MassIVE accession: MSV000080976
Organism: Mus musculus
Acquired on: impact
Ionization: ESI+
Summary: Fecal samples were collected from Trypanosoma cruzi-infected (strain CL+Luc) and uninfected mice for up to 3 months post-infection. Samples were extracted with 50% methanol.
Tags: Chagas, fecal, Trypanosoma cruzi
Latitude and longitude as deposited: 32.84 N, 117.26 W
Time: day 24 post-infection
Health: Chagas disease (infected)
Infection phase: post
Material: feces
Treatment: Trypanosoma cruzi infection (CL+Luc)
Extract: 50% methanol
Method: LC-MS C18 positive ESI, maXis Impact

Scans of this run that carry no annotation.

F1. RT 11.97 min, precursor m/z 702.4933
117.096 [94.7]; 175.138 [69.8]; 186.127 [55.6]; 226.956 [81.8]; 233.178 [55.3]; 482.318 [56.3]; 681.718 [56.3]; 681.951 [77.1]; 684.464 [96.7]; 684.716 [70.5]; 684.964 [75.8]; 699.466 [100.0]; 699.972 [62.5]; 702.484 [66.5]

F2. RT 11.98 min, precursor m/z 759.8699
117.097 [86.6]; 402.260 [73.7]; 409.271 [85.8]; 431.282 [100.0]; 447.294 [64.0]; 460.304 [76.1]; 467.315 [87.3]; 489.327 [61.7]; 496.332 [84.5]; 621.420 [61.9]; 665.443 [63.9]; 679.462 [80.9]; 723.486 [56.7]; 737.503 [68.1]

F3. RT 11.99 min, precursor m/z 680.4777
117.096 [52.7]; 133.091 [37.0]; 175.138 [30.9]; 359.225 [32.0]; 446.290 [32.4]; 482.318 [31.7]; 533.347 [44.0]; 591.394 [36.0]; 677.415 [73.5]; 677.952 [99.2]; 678.202 [100.0]; 678.459 [76.0]; 678.709 [51.5]; 678.952 [31.0]

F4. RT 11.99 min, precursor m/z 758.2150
117.097 [92.1]; 175.138 [90.9]; 389.257 [73.5]; 402.261 [69.9]; 409.271 [69.8]; 431.284 [100.0]; 438.290 [81.8]; 447.294 [65.4]; 460.300 [70.2]; 496.332 [73.0]; 525.353 [73.9]; 547.368 [62.1]; 723.486 [71.0]; 737.503 [92.1]

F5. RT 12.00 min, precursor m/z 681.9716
99.087 [63.4]; 175.137 [67.9]; 388.248 [96.8]; 395.255 [77.7]; 417.264 [78.8]; 424.275 [80.6]; 467.309 [65.3]; 482.317 [78.3]; 504.328 [79.8]; 533.355 [69.5]; 591.391 [92.8]; 678.460 [100.0]; 679.460 [65.3]; 680.467 [93.4]

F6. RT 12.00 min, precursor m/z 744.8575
380.252 [9.7]; 409.268 [10.7]; 438.291 [14.7]; 447.294 [10.2]; 467.313 [12.4]; 496.332 [10.1]; 679.457 [8.2]; 725.501 [42.7]; 725.835 [50.9]; 726.169 [30.6]; 726.500 [12.0]; 741.174 [10.1]; 743.251 [12.4]; 744.847 [100.0]

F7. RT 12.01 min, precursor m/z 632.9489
226.956 [88.3]; 371.242 [50.6]; 380.248 [60.7]; 409.269 [84.9]; 438.294 [85.3]; 447.295 [55.0]; 461.299 [46.8]; 467.311 [66.8]; 489.321 [50.4]; 496.330 [87.1]; 525.348 [100.0]; 525.861 [47.3]; 554.878 [46.7]; 631.404 [55.2]

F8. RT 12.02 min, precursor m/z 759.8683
117.097 [4.1]; 175.136 [4.4]; 380.248 [3.9]; 409.271 [4.2]; 431.281 [4.5]; 433.280 [3.4]; 438.293 [5.2]; 460.306 [5.1]; 467.315 [4.3]; 489.325 [5.4]; 496.333 [3.8]; 518.348 [4.5]; 547.362 [4.0]; 759.857 [100.0]

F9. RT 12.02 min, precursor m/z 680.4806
99.087 [36.8]; 117.097 [38.5]; 175.138 [51.8]; 446.287 [39.7]; 475.310 [42.8]; 511.336 [36.4]; 533.358 [52.7]; 548.357 [35.5]; 677.412 [100.0]; 677.960 [49.5]; 678.200 [39.3]; 678.447 [54.2]; 678.700 [36.8]; 680.471 [39.8]

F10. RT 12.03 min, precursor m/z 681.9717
133.092 [76.0]; 175.139 [72.6]; 417.264 [72.6]; 446.290 [79.7]; 475.310 [77.7]; 490.317 [72.8]; 511.333 [71.1]; 519.329 [83.4]; 533.350 [77.0]; 562.374 [78.4]; 577.380 [74.8]; 598.396 [77.3]; 678.455 [100.0]; 679.453 [82.6]

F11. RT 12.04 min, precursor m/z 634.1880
226.956 [71.0]; 380.248 [51.3]; 389.255 [54.8]; 409.269 [66.6]; 438.294 [75.8]; 447.294 [43.2]; 467.308 [100.0]; 467.816 [39.7]; 490.314 [51.1]; 496.329 [83.0]; 496.833 [53.7]; 519.330 [41.3]; 525.352 [64.2]; 554.374 [46.9]

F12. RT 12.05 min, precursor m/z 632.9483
117.098 [56.0]; 380.251 [76.2]; 409.268 [56.3]; 438.288 [100.0]; 438.795 [63.5]; 461.291 [65.5]; 467.314 [62.4]; 490.315 [56.2]; 496.331 [55.4]; 496.838 [53.3]; 519.333 [57.2]; 525.350 [92.4]; 548.357 [61.4]; 554.375 [66.7]

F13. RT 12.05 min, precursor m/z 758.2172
117.096 [100.0]; 175.137 [60.9]; 402.262 [66.2]; 409.271 [54.1]; 431.283 [60.2]; 438.290 [54.7]; 447.295 [69.1]; 460.305 [75.6]; 467.311 [74.9]; 489.325 [64.5]; 496.330 [77.9]; 505.335 [65.9]; 621.419 [54.5]; 737.504 [63.7]

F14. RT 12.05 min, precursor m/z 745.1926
380.250 [50.2]; 409.270 [63.5]; 438.289 [79.1]; 447.294 [57.6]; 467.313 [100.0]; 496.332 [77.2]; 496.834 [44.7]; 505.336 [46.6]; 525.354 [59.8]; 621.418 [49.5]; 725.497 [77.8]; 725.833 [65.0]; 726.166 [52.1]; 737.502 [58.5]

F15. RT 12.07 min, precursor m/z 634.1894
226.957 [51.2]; 403.255 [57.4]; 409.268 [51.4]; 438.294 [81.5]; 447.295 [45.8]; 467.310 [81.6]; 496.332 [100.0]; 496.834 [60.9]; 519.338 [45.8]; 525.353 [63.1]; 548.354 [55.3]; 554.375 [47.3]; 554.876 [43.5]; 583.402 [49.2]

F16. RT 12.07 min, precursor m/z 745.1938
380.250 [72.5]; 389.253 [69.5]; 409.269 [100.0]; 438.292 [96.7]; 447.295 [70.7]; 467.313 [85.6]; 496.331 [78.9]; 496.834 [57.2]; 505.336 [68.0]; 525.353 [54.5]; 563.380 [54.5]; 621.419 [57.4]; 679.462 [67.0]; 737.502 [66.2]

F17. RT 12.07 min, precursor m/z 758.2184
117.097 [95.2]; 157.127 [56.5]; 175.138 [64.3]; 389.253 [58.2]; 409.270 [66.5]; 438.292 [100.0]; 460.301 [71.9]; 467.314 [68.7]; 489.322 [73.7]; 496.332 [66.1]; 505.335 [60.3]; 525.351 [64.9]; 723.492 [57.3]; 737.503 [61.6]

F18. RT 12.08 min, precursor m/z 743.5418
175.137 [62.5]; 389.253 [67.5]; 409.272 [65.6]; 438.288 [73.0]; 447.295 [80.0]; 467.312 [83.8]; 496.331 [75.7]; 505.338 [71.1]; 525.353 [83.5]; 563.378 [67.1]; 621.419 [67.3]; 679.462 [81.3]; 737.502 [91.2]; 740.503 [100.0]

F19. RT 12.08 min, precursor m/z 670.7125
117.097 [65.8]; 388.253 [64.3]; 446.286 [59.9]; 475.309 [53.3]; 482.314 [59.5]; 497.320 [66.0]; 504.328 [66.8]; 519.335 [60.1]; 526.345 [70.4]; 533.353 [54.8]; 555.368 [80.9]; 620.417 [60.3]; 667.198 [61.1]; 667.449 [100.0]

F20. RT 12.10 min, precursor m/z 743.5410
117.097 [61.3]; 389.255 [62.8]; 409.272 [84.6]; 438.293 [100.0]; 447.296 [80.4]; 467.312 [92.2]; 496.335 [81.9]; 505.337 [86.5]; 525.353 [71.1]; 563.378 [52.5]; 621.420 [70.6]; 679.464 [72.7]; 737.505 [83.6]; 740.502 [62.0]

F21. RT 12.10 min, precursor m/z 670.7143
99.086 [65.7]; 117.096 [75.0]; 133.092 [83.5]; 388.249 [65.3]; 417.265 [66.8]; 446.292 [100.0]; 475.313 [97.4]; 526.342 [67.9]; 548.358 [68.3]; 555.364 [68.7]; 577.381 [70.9]; 591.392 [81.8]; 598.403 [65.7]; 667.448 [81.8]

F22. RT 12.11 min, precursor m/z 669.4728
117.096 [63.9]; 175.138 [56.0]; 226.957 [82.9]; 424.277 [50.4]; 461.297 [52.0]; 475.307 [67.9]; 504.326 [52.0]; 665.963 [50.3]; 666.209 [77.4]; 666.458 [100.0]; 666.714 [52.3]; 666.945 [56.1]; 667.203 [87.6]; 667.451 [66.8]

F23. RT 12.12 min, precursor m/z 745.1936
117.097 [5.4]; 389.254 [5.5]; 409.271 [8.5]; 438.292 [8.9]; 447.295 [8.1]; 467.311 [10.0]; 496.333 [9.4]; 505.337 [7.0]; 525.354 [6.8]; 563.378 [5.6]; 621.422 [5.8]; 679.460 [6.3]; 737.504 [7.7]; 745.183 [100.0]

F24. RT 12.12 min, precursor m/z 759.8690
117.096 [4.6]; 175.138 [4.3]; 431.283 [4.1]; 438.292 [3.9]; 447.294 [3.6]; 460.303 [4.7]; 467.309 [5.1]; 489.325 [4.5]; 518.348 [3.7]; 547.365 [3.6]; 621.420 [3.7]; 679.465 [4.1]; 737.507 [3.9]; 759.858 [100.0]

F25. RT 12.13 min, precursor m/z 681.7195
117.096 [79.9]; 175.138 [91.1]; 409.268 [60.4]; 417.271 [71.9]; 453.300 [59.5]; 467.816 [63.0]; 496.333 [74.5]; 518.347 [58.2]; 525.355 [87.6]; 526.352 [62.1]; 533.342 [67.1]; 563.370 [63.6]; 670.460 [58.2]; 679.459 [100.0]

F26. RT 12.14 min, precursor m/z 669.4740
87.050 [61.5]; 175.138 [51.4]; 226.955 [75.5]; 388.254 [55.3]; 453.299 [69.0]; 460.306 [51.3]; 468.301 [49.2]; 489.329 [51.1]; 511.341 [59.7]; 665.964 [56.8]; 666.214 [88.0]; 666.458 [100.0]; 666.705 [59.7]; 666.957 [54.5]

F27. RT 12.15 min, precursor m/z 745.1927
117.096 [57.7]; 380.249 [59.2]; 389.253 [55.6]; 409.271 [83.3]; 438.291 [95.3]; 447.296 [85.0]; 467.312 [100.0]; 496.333 [92.9]; 505.337 [56.2]; 525.352 [74.0]; 554.373 [57.0]; 621.422 [61.0]; 679.461 [69.8]; 737.504 [81.2]

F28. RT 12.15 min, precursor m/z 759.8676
117.097 [4.7]; 402.260 [4.0]; 409.269 [5.4]; 431.282 [5.2]; 433.278 [3.6]; 438.291 [4.2]; 447.293 [3.6]; 460.304 [5.2]; 467.311 [5.2]; 489.327 [4.2]; 496.333 [3.5]; 518.349 [4.6]; 737.502 [3.7]; 759.857 [100.0]

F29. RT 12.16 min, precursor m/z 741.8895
380.250 [56.5]; 389.252 [64.3]; 409.270 [89.8]; 438.291 [100.0]; 447.297 [80.4]; 467.313 [98.1]; 496.333 [99.5]; 505.337 [65.8]; 525.353 [72.6]; 554.373 [59.2]; 563.379 [62.2]; 621.418 [56.6]; 679.462 [69.3]; 737.501 [79.6]

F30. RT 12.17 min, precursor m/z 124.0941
79.062 [8.2]; 83.066 [24.4]; 106.072 [12.0]; 107.065 [7.6]; 107.082 [4.7]; 121.093 [11.9]; 122.103 [25.9]; 124.092 [100.0]

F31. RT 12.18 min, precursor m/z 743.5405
117.096 [59.8]; 380.250 [66.4]; 389.254 [71.2]; 409.269 [83.7]; 438.291 [100.0]; 447.295 [83.1]; 467.311 [93.8]; 496.333 [94.4]; 505.337 [63.4]; 525.352 [78.5]; 563.379 [62.5]; 621.421 [62.6]; 679.460 [84.1]; 737.503 [98.4]

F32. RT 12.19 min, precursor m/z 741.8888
117.096 [56.4]; 380.249 [58.9]; 389.253 [63.2]; 409.270 [80.4]; 438.290 [93.3]; 447.298 [71.0]; 467.312 [96.6]; 496.333 [100.0]; 505.336 [62.1]; 525.354 [71.2]; 554.374 [52.5]; 621.418 [60.5]; 679.463 [71.7]; 737.505 [76.6]

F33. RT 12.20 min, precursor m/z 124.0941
79.060 [3.9]; 83.067 [34.7]; 105.049 [3.9]; 106.072 [8.4]; 107.070 [12.7]; 121.090 [7.4]; 122.102 [21.2]; 124.092 [100.0]
